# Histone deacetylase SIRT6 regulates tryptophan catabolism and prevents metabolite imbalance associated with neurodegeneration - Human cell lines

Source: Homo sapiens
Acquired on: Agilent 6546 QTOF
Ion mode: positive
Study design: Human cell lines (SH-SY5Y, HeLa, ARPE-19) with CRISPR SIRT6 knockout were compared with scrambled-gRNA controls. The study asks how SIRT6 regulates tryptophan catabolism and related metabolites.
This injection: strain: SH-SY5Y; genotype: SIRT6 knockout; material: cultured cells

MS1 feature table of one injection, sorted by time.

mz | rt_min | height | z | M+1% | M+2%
932.645 | 8.09 | 3.5e4 | - | - | -
933.472 | 8.09 | 3.4e4 | 1 | 67 | -
845.298 | 8.09 | 2.5e4 | - | - | -
934.529 | 8.09 | 2.3e4 | - | - | -
845.226 | 8.09 | 2.3e4 | - | - | -
835.002 | 8.09 | 2.0e4 | - | - | -
993.062 | 8.09 | 1.9e4 | 1 | 87 | -
789.011 | 8.09 | 1.8e4 | - | - | -
834.897 | 8.09 | 1.8e4 | - | - | -
845.440 | 8.09 | 1.7e4 | - | - | -
933.237 | 8.11 | 1.3e5 | 1 | 22 | -
991.626 | 8.11 | 1.2e5 | 1 | 46 | -
933.296 | 8.11 | 9.5e4 | 1 | 33 | -
299.100 | 8.11 | 9.3e4 | - | - | -
881.223 | 8.11 | 9.2e4 | - | - | -
992.561 | 8.11 | 6.3e4 | - | - | -
991.751 | 8.11 | 5.0e4 | - | - | -
881.557 | 8.11 | 3.3e4 | - | - | -
880.945 | 8.11 | 2.5e4 | - | - | -
128.107 | 8.11 | 2.4e4 | - | - | -
845.367 | 8.11 | 2.2e4 | - | - | -
317.153 | 8.11 | 1.8e4 | - | - | -
834.792 | 8.11 | 1.7e4 | - | - | -
881.613 | 8.11 | 1.7e4 | - | - | -
881.446 | 8.13 | 4.9e4 | - | - | -
834.947 | 8.13 | 2.1e4 | - | - | -
933.354 | 8.15 | 6.7e4 | 1 | 44 | -
209.078 | 8.15 | 4.4e4 | - | - | -
881.502 | 8.15 | 3.3e4 | - | - | -
837.794 | 8.15 | 3.0e4 | - | - | -
873.826 | 8.15 | 2.6e4 | - | - | -
748.532 | 8.15 | 2.1e4 | - | - | -
997.240 | 8.15 | 2.0e4 | 2 | 75 | -
195.098 | 8.15 | 1.8e4 | - | - | -
993.810 | 8.15 | 1.7e4 | - | - | -
186.112 | 8.17 | 7.4e4 | - | - | -
158.117 | 8.17 | 4.1e4 | - | - | -
997.372 | 8.17 | 3.5e4 | 1 | 42 | -
748.211 | 8.17 | 3.3e4 | - | - | -
183.099 | 8.17 | 3.3e4 | - | - | -
910.557 | 8.17 | 2.4e4 | - | - | -
911.080 | 8.17 | 2.0e4 | - | - | -
998.319 | 8.17 | 1.6e4 | - | - | -
805.803 | 8.19 | 8.1e4 | - | - | -
451.216 | 8.19 | 7.5e4 | - | - | -
838.075 | 8.19 | 7.1e4 | - | - | -
805.880 | 8.19 | 6.6e4 | 1 | 19 | -
805.957 | 8.19 | 6.4e4 | - | - | -
910.906 | 8.19 | 5.9e4 | 1 | 27 | -
775.884 | 8.19 | 4.5e4 | 1 | 47 | -
805.995 | 8.19 | 4.3e4 | - | - | -
776.181 | 8.19 | 3.6e4 | - | - | -
872.702 | 8.19 | 3.5e4 | 1 | 73 | 35
997.467 | 8.19 | 3.3e4 | 1 | 53 | -
806.687 | 8.19 | 2.5e4 | - | - | -
806.609 | 8.19 | 2.5e4 | - | - | -
997.611 | 8.19 | 2.4e4 | - | - | -
911.861 | 8.19 | 2.0e4 | - | - | -
154.084 | 8.19 | 1.9e4 | - | - | -
997.180 | 8.19 | 1.8e4 | 3 | 184 | -
776.033 | 8.21 | 6.7e4 | - | - | -
837.874 | 8.21 | 5.4e4 | 1 | 47 | 22
872.744 | 8.21 | 5.0e4 | 3 | 90 | -
806.033 | 8.21 | 3.1e4 | 2 | 61 | -
722.583 | 8.21 | 3.1e4 | - | - | -
997.562 | 8.21 | 3.0e4 | 1 | 51 | -
951.947 | 8.21 | 2.7e4 | 2 | 63 | -
873.744 | 8.21 | 2.5e4 | 1 | 60 | -
310.087 | 8.21 | 2.5e4 | - | - | -
775.810 | 8.21 | 2.2e4 | 1 | 73 | -
911.642 | 8.21 | 2.0e4 | 1 | 55 | -
838.315 | 8.21 | 2.0e4 | - | - | -
837.758 | 8.21 | 1.7e4 | - | - | -
263.085 | 8.21 | 1.6e4 | - | - | -
872.910 | 8.23 | 8.2e4 | 1 | 28 | -
838.034 | 8.23 | 7.6e4 | - | - | -
872.868 | 8.23 | 7.6e4 | 1 | 32 | 13
910.776 | 8.23 | 7.5e4 | 1 | 33 | -
775.996 | 8.23 | 7.2e4 | - | - | -
872.827 | 8.23 | 6.9e4 | - | - | -
805.726 | 8.23 | 6.9e4 | 1 | 51 | -
775.959 | 8.23 | 6.5e4 | - | - | -
910.688 | 8.23 | 5.7e4 | 1 | 39 | 22
952.129 | 8.23 | 5.4e4 | 1 | 34 | -
776.144 | 8.23 | 5.1e4 | - | - | -
835.406 | 8.23 | 4.9e4 | 3 | 113 | -
748.318 | 8.23 | 4.9e4 | - | - | -
952.174 | 8.23 | 4.7e4 | 1 | 38 | 22
910.950 | 8.23 | 4.7e4 | 1 | 32 | -
805.648 | 8.23 | 4.6e4 | 1 | 55 | -
748.425 | 8.23 | 4.4e4 | - | - | -
838.195 | 8.23 | 4.1e4 | - | - | -
952.265 | 8.23 | 4.1e4 | 1 | 44 | -
910.993 | 8.23 | 3.5e4 | 1 | 33 | -
952.309 | 8.23 | 3.4e4 | 1 | 46 | -
997.421 | 8.23 | 3.3e4 | 1 | 48 | -
873.119 | 8.23 | 3.3e4 | - | - | -
436.174 | 8.23 | 3.1e4 | - | - | -
911.037 | 8.23 | 3.1e4 | - | - | -
748.460 | 8.23 | 3.0e4 | - | - | -
952.357 | 8.23 | 3.0e4 | - | - | -
842.733 | 8.23 | 2.5e4 | 3 | 173 | -
722.514 | 8.23 | 2.5e4 | - | - | -
722.479 | 8.23 | 2.5e4 | - | - | -
748.496 | 8.23 | 2.4e4 | - | - | -
722.445 | 8.23 | 2.4e4 | - | - | -
873.161 | 8.23 | 2.4e4 | 2 | 84 | -
806.072 | 8.23 | 2.3e4 | - | - | -
748.174 | 8.23 | 2.3e4 | 1 | 51 | -
997.658 | 8.23 | 2.3e4 | 1 | 46 | -
837.753 | 8.23 | 2.0e4 | - | - | -
951.901 | 8.23 | 1.9e4 | 2 | 132 | -
911.601 | 8.23 | 1.8e4 | 1 | 79 | -
953.220 | 8.23 | 1.8e4 | - | - | -
997.704 | 8.23 | 1.7e4 | 1 | 76 | -
698.497 | 8.23 | 1.7e4 | - | - | -
839.753 | 8.23 | 1.6e4 | - | - | -
805.841 | 8.25 | 8.4e4 | - | - | -
837.994 | 8.25 | 8.1e4 | 1 | 30 | -
776.070 | 8.25 | 7.8e4 | - | - | -
805.764 | 8.25 | 7.7e4 | 1 | 27 | -
837.954 | 8.25 | 7.5e4 | 1 | 33 | -
872.952 | 8.25 | 7.1e4 | 1 | 26 | -
837.914 | 8.25 | 6.6e4 | 1 | 42 | -
910.819 | 8.25 | 6.6e4 | 1 | 32 | -
872.785 | 8.25 | 6.4e4 | 1 | 40 | -
805.918 | 8.25 | 5.9e4 | - | - | -
910.732 | 8.25 | 5.9e4 | 1 | 36 | 21
910.863 | 8.25 | 5.6e4 | - | - | -
776.107 | 8.25 | 5.3e4 | - | - | -
805.687 | 8.25 | 5.2e4 | - | - | -
748.353 | 8.25 | 5.1e4 | - | - | -
123.044 | 8.25 | 5.0e4 | - | - | -
748.389 | 8.25 | 4.8e4 | - | - | -
248.086 | 8.25 | 4.7e4 | - | - | -
873.035 | 8.25 | 4.7e4 | 1 | 27 | -
242.078 | 8.25 | 3.2e4 | - | - | -
722.548 | 8.25 | 3.0e4 | - | - | -
805.609 | 8.25 | 2.7e4 | 2 | 85 | -
722.652 | 8.25 | 2.4e4 | - | - | -
459.280 | 8.25 | 2.0e4 | - | - | -
776.292 | 8.25 | 1.8e4 | - | - | -
722.721 | 8.25 | 1.7e4 | - | - | -
806.494 | 8.25 | 1.7e4 | 1 | 75 | -
998.510 | 8.25 | 1.6e4 | - | - | -
775.921 | 8.27 | 6.1e4 | 1 | 27 | -
838.155 | 8.27 | 5.3e4 | 1 | 23 | -
748.246 | 8.27 | 4.9e4 | - | - | -
748.282 | 8.27 | 4.9e4 | - | - | -
837.834 | 8.27 | 4.8e4 | 1 | 52 | 30
952.083 | 8.27 | 4.8e4 | 1 | 34 | -
952.038 | 8.27 | 4.3e4 | 1 | 38 | 22
951.992 | 8.27 | 3.7e4 | 1 | 44 | -
775.847 | 8.27 | 3.5e4 | 1 | 58 | -
776.218 | 8.27 | 3.1e4 | - | - | -
997.323 | 8.27 | 2.9e4 | - | - | -
872.660 | 8.27 | 2.7e4 | 3 | 234 | -
997.277 | 8.27 | 2.5e4 | - | - | -
722.617 | 8.27 | 2.5e4 | - | - | -
838.275 | 8.27 | 2.4e4 | - | - | -
873.201 | 8.27 | 2.2e4 | 2 | 119 | -
776.773 | 8.27 | 2.1e4 | - | - | -
838.793 | 8.27 | 2.0e4 | 1 | 68 | -
776.255 | 8.27 | 2.0e4 | - | - | -
997.229 | 8.27 | 1.9e4 | - | - | -
748.139 | 8.27 | 1.8e4 | - | - | -
911.123 | 8.27 | 1.8e4 | - | - | -
872.619 | 8.27 | 1.8e4 | - | - | -
722.410 | 8.27 | 1.7e4 | - | - | -
806.802 | 8.27 | 1.7e4 | - | - | -
838.114 | 8.30 | 6.5e4 | - | - | -
952.220 | 8.30 | 4.9e4 | - | - | -
910.644 | 8.30 | 4.2e4 | - | - | -
910.602 | 8.30 | 3.5e4 | - | - | -
838.234 | 8.30 | 3.3e4 | - | - | -
806.571 | 8.30 | 2.1e4 | 1 | 46 | -
722.687 | 8.30 | 2.0e4 | - | - | -
838.753 | 8.30 | 2.0e4 | - | - | -
197.078 | 8.32 | 5.8e4 | - | - | -
839.033 | 8.32 | 2.0e4 | - | - | -
910.512 | 8.32 | 1.8e4 | 1 | 51 | -
275.074 | 8.34 | 7.6e4 | - | - | -
253.092 | 8.34 | 5.3e4 | - | - | -
157.085 | 8.34 | 2.6e4 | - | - | -
239.125 | 8.34 | 2.1e4 | - | - | -
160.042 | 8.36 | 6.2e4 | - | - | -
374.170 | 8.36 | 5.3e4 | 1 | 23 | -
664.170 | 8.36 | 4.9e4 | - | - | -
483.154 | 8.36 | 4.8e4 | - | - | -
396.153 | 8.36 | 2.7e4 | - | - | -
272.185 | 8.38 | 1.4e5 | - | - | -
368.127 | 8.38 | 4.2e4 | - | - | -
394.196 | 8.38 | 2.4e4 | - | - | -
165.088 | 8.40 | 5.7e4 | - | - | -
143.107 | 8.40 | 3.2e4 | - | - | -
185.115 | 8.40 | 3.1e4 | - | - | -
194.117 | 8.40 | 2.5e4 | - | - | -
204.105 | 8.42 | 1.4e5 | - | - | -
116.107 | 8.42 | 1.2e5 | - | - | -
649.318 | 8.42 | 4.1e4 | - | - | -
